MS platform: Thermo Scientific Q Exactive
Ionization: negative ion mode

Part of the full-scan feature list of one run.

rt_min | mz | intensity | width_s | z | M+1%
10.14 | 237.993 | 1.3e4 | 9 | - | -
10.14 | 194.093 | 1.3e4 | 32 | - | -
10.14 | 102.056 | 1.1e4 | 43 | - | -
10.14 | 147.028 | 1.0e4 | 19 | - | -
10.16 | 190.037 | 5.1e4 | 62 | - | -
10.16 | 257.015 | 2.6e4 | 25 | - | -
10.16 | 134.036 | 1.3e4 | 63 | - | -
10.16 | 320.047 | 1.3e4 | 20 | - | -
10.19 | 127.001 | 8.8e4 | 154 | - | -
10.19 | 77.015 | 5.5e4 | 7 | - | -
10.19 | 167.071 | 4.6e4 | 32 | - | -
10.19 | 141.030 | 2.4e4 | 16 | - | -
10.19 | 223.134 | 2.1e4 | 25 | - | -
10.19 | 119.976 | 2.1e4 | 22 | - | -
10.19 | 317.004 | 1.7e4 | 40 | - | -
10.19 | 127.015 | 1.6e4 | 26 | - | -
10.19 | 220.147 | 1.4e4 | 6 | - | -
10.19 | 127.996 | 1.4e4 | 22 | - | -
10.19 | 108.045 | 1.4e4 | 34 | - | -
10.19 | 189.030 | 1.2e4 | 44 | - | -
10.21 | 135.045 | 8.6e4 | 104 | - | -
10.21 | 112.015 | 8.4e4 | 68 | - | -
10.21 | 221.030 | 8.2e4 | 25 | - | -
10.21 | 180.087 | 5.3e4 | 15 | - | -
10.21 | 84.009 | 4.0e4 | 28 | - | -
10.21 | 234.150 | 3.2e4 | 25 | - | -
10.21 | 197.994 | 3.1e4 | 31 | - | -
10.21 | 137.986 | 2.8e4 | 29 | - | -
10.21 | 170.007 | 2.4e4 | 15 | - | -
10.21 | 318.995 | 2.0e4 | 32 | - | -
10.21 | 156.944 | 1.7e4 | 23 | - | -
10.21 | 238.989 | 1.6e4 | 53 | - | -
10.21 | 105.955 | 1.6e4 | 51 | - | -
10.21 | 181.025 | 1.6e4 | 34 | - | -
10.21 | 155.021 | 1.5e4 | 28 | - | -
10.21 | 300.009 | 1.4e4 | 45 | - | -
10.21 | 293.999 | 1.3e4 | 15 | - | -
10.21 | 355.187 | 1.3e4 | 22 | - | -
10.21 | 77.969 | 1.2e4 | 13 | - | -
10.21 | 166.025 | 1.2e4 | 13 | - | -
10.23 | 159.015 | 8.1e4 | 131 | - | -
10.23 | 359.015 | 5.3e4 | 29 | - | -
10.23 | 99.009 | 4.8e4 | 63 | - | -
10.23 | 241.018 | 3.7e4 | 139 | - | -
10.23 | 112.999 | 3.5e4 | 39 | - | -
10.23 | 94.951 | 3.2e4 | 37 | - | -
10.23 | 120.987 | 3.1e4 | 66 | - | -
10.23 | 173.004 | 2.2e4 | 22 | - | -
10.23 | 150.056 | 2.0e4 | 32 | - | -
10.23 | 123.009 | 1.9e4 | 37 | - | -
10.23 | 115.921 | 1.9e4 | 37 | - | -
10.23 | 186.077 | 1.9e4 | 96 | - | -
10.23 | 192.030 | 1.8e4 | 28 | - | -
10.23 | 167.035 | 1.6e4 | 50 | - | -
10.23 | 235.121 | 1.4e4 | 32 | - | -
10.23 | 154.026 | 1.3e4 | 9 | - | -
10.23 | 124.040 | 1.2e4 | 34 | - | -
10.23 | 417.322 | 1.2e4 | 12 | - | -
10.26 | 121.014 | 9.1e4 | 28 | - | -
10.26 | 180.037 | 6.5e4 | 19 | - | -
10.26 | 304.918 | 3.0e4 | 313 | - | -
10.26 | 101.006 | 2.9e4 | 23 | - | -
10.26 | 293.016 | 2.4e4 | 38 | - | -
10.26 | 191.107 | 1.8e4 | 37 | - | -
10.26 | 83.036 | 1.7e4 | 19 | - | -
10.26 | 136.051 | 1.6e4 | 20 | - | -
10.26 | 118.051 | 1.5e4 | 29 | - | -
10.26 | 176.035 | 1.4e4 | 16 | - | -
10.26 | 258.983 | 1.4e4 | 13 | - | -
10.26 | 258.921 | 1.3e4 | 15 | - | -
10.26 | 126.019 | 1.3e4 | 25 | - | -
10.26 | 399.007 | 1.2e4 | 13 | - | -
10.28 | 200.023 | 9.8e4 | 26 | - | -
10.28 | 149.944 | 4.8e4 | 32 | - | -
10.28 | 138.987 | 4.3e4 | 20 | - | -
10.28 | 217.104 | 3.9e4 | 31 | - | -
10.28 | 168.030 | 3.6e4 | 34 | - | -
10.28 | 197.048 | 3.5e4 | 20 | - | -
10.28 | 117.001 | 3.4e4 | 25 | - | -
10.28 | 95.010 | 3.0e4 | 34 | - | -
10.28 | 201.115 | 2.9e4 | 26 | - | -
10.28 | 126.950 | 2.5e4 | 51 | - | -
10.28 | 140.986 | 2.4e4 | 17 | - | -
10.28 | 187.010 | 2.3e4 | 39 | - | -
10.28 | 138.970 | 2.1e4 | 32 | - | -
10.28 | 343.037 | 1.9e4 | 17 | - | -
10.28 | 85.004 | 1.9e4 | 25 | - | -
10.28 | 332.981 | 1.8e4 | 32 | - | -
10.28 | 159.886 | 1.7e4 | 19 | - | -
10.28 | 198.991 | 1.7e4 | 31 | - | -
10.28 | 269.248 | 1.7e4 | 173 | - | -
10.28 | 304.968 | 1.6e4 | 16 | - | -
10.28 | 226.145 | 1.5e4 | 48 | - | -
10.28 | 153.019 | 1.4e4 | 25 | - | -
10.28 | 137.967 | 1.4e4 | 26 | - | -
10.28 | 295.085 | 1.3e4 | 49 | - | -
10.28 | 161.012 | 1.2e4 | 49 | - | -
10.31 | 240.964 | 9.2e4 | 161 | - | -
10.31 | 77.015 | 6.1e4 | 12 | - | -
10.31 | 280.957 | 6.1e4 | 241 | - | -
10.31 | 137.027 | 4.5e4 | 22 | - | -
10.31 | 374.992 | 3.8e4 | 26 | - | -
10.31 | 103.957 | 2.9e4 | 25 | - | -
10.31 | 441.017 | 2.7e4 | 23 | - | -
10.31 | 150.921 | 2.2e4 | 15 | - | -
10.31 | 166.993 | 1.9e4 | 468 | - | -
10.31 | 125.035 | 1.9e4 | 63 | - | -
10.31 | 102.019 | 1.8e4 | 17 | - | -
10.31 | 141.055 | 1.5e4 | 185 | - | -
10.31 | 122.976 | 1.4e4 | 20 | - | -
10.31 | 456.995 | 1.3e4 | 23 | - | -
10.31 | 181.054 | 1.3e4 | 96 | - | -
10.31 | 84.020 | 1.3e4 | 16 | - | -
10.31 | 444.963 | 1.3e4 | 71 | - | -
10.31 | 153.030 | 1.2e4 | 29 | - | -
10.31 | 150.015 | 1.0e4 | 10 | - | -
10.33 | 148.906 | 4.5e4 | 112 | - | -
10.33 | 111.045 | 1.3e4 | 50 | - | -
10.33 | 210.931 | 1.2e4 | 34 | - | -
10.33 | 88.997 | 1.1e4 | 16 | - | -
10.36 | 214.985 | 2.5e4 | 122 | - | -
10.36 | 165.030 | 1.6e4 | 48 | - | -
10.36 | 173.118 | 1.5e4 | 204 | - | -
10.36 | 129.030 | 1.4e4 | 32 | - | -
10.38 | 171.020 | 3.4e4 | 213 | - | -
10.38 | 90.028 | 2.4e4 | 34 | - | -
10.38 | 197.028 | 1.4e4 | 23 | - | -
10.38 | 199.097 | 1.3e4 | 170 | - | -
10.40 | 213.015 | 4.5e4 | 53 | - | -
10.40 | 201.116 | 3.1e4 | 56 | - | -
10.40 | 121.071 | 3.0e4 | 31 | - | -
10.40 | 75.029 | 2.3e4 | 51 | - | -
10.40 | 157.872 | 2.1e4 | 42 | - | -
10.40 | 327.086 | 1.3e4 | 9 | - | -
10.43 | 256.890 | 1.1e4 | 9 | - | -
10.45 | 169.123 | 1.3e4 | 40 | - | -
10.48 | 122.993 | 3.1e4 | 37 | - | -
10.48 | 166.957 | 1.4e4 | 31 | - | -
10.48 | 148.962 | 1.2e4 | 16 | - | -
10.48 | 171.957 | 1.2e4 | 31 | - | -
10.48 | 96.985 | 1.0e4 | 28 | - | -
10.50 | 157.872 | 2.0e4 | 24 | - | -
10.50 | 117.004 | 1.8e4 | 57 | - | -
10.50 | 118.952 | 1.4e4 | 40 | - | -
10.50 | 82.030 | 1.3e4 | 50 | - | -
10.50 | 307.892 | 8.9e3 | 7 | - | -
10.50 | 107.025 | 8.9e3 | 9 | - | -
10.50 | 248.960 | 8.3e3 | 18 | - | -
10.53 | 144.975 | 6.7e4 | 40 | - | -
10.53 | 328.879 | 2.0e4 | 173 | - | -
10.53 | 74.993 | 1.5e4 | 33 | - | -
10.53 | 116.080 | 1.4e4 | 160 | - | -
10.53 | 79.003 | 1.3e4 | 25 | - | -
10.53 | 221.066 | 1.0e4 | 19 | - | -
10.55 | 246.930 | 2.2e4 | 124 | - | -
10.55 | 264.979 | 1.8e4 | 164 | - | -
10.55 | 122.967 | 1.7e4 | 41 | - | -
10.55 | 341.973 | 1.7e4 | 88 | - | -
10.55 | 160.015 | 1.1e4 | 30 | - | -
10.55 | 256.938 | 9.1e3 | 13 | - | -
10.58 | 222.952 | 1.8e4 | 75 | - | -
10.58 | 178.934 | 1.3e4 | 31 | - | -
10.58 | 229.953 | 1.2e4 | 28 | - | -
10.58 | 111.045 | 1.2e4 | 119 | - | -
10.58 | 102.056 | 1.1e4 | 9 | - | -
10.58 | 410.987 | 9.9e3 | 7 | - | -
10.58 | 118.051 | 9.2e3 | 6 | - | -
10.60 | 146.909 | 2.1e4 | 27 | - | -
10.60 | 127.015 | 9.1e3 | 15 | - | -
10.63 | 470.995 | 1.0e4 | 10 | - | -
10.65 | 180.958 | 2.1e4 | 100 | - | -
10.65 | 343.037 | 8.7e3 | 9 | - | -
10.67 | 140.964 | 9.2e4 | 18 | - | -
10.67 | 77.015 | 5.3e4 | 22 | - | -
10.67 | 135.956 | 3.8e4 | 119 | - | -
10.67 | 217.106 | 3.0e4 | 53 | - | -
10.67 | 206.974 | 1.5e4 | 69 | - | -
10.67 | 108.937 | 1.4e4 | 57 | - | -
10.67 | 100.040 | 1.1e4 | 22 | - | -
10.67 | 225.943 | 1.1e4 | 12 | - | -
10.67 | 332.981 | 1.0e4 | 6 | - | -
10.70 | 222.915 | 4.7e4 | 124 | - | -
10.70 | 156.998 | 4.6e4 | 16 | - | -
10.70 | 156.943 | 4.3e4 | 52 | - | -
10.70 | 264.925 | 3.3e4 | 162 | - | -
10.70 | 266.904 | 1.2e4 | 30 | - | -
10.70 | 244.922 | 1.2e4 | 22 | - | -
10.70 | 417.322 | 9.5e3 | 12 | - | -
10.72 | 145.970 | 5.5e4 | 50 | - | -
10.72 | 228.957 | 2.9e4 | 32 | - | -
10.72 | 162.940 | 2.6e4 | 81 | - | -
10.72 | 325.942 | 1.9e4 | 130 | - | -
10.72 | 140.965 | 1.9e4 | 44 | - | -
10.72 | 102.019 | 1.8e4 | 19 | - | -
10.72 | 386.921 | 1.2e4 | 12 | - | -
10.72 | 182.012 | 1.2e4 | 47 | - | -
10.72 | 231.943 | 1.1e4 | 18 | - | -
10.72 | 243.992 | 9.0e3 | 15 | - | -
10.75 | 207.945 | 5.7e4 | 49 | - | -
10.75 | 204.913 | 4.8e4 | 56 | - | -
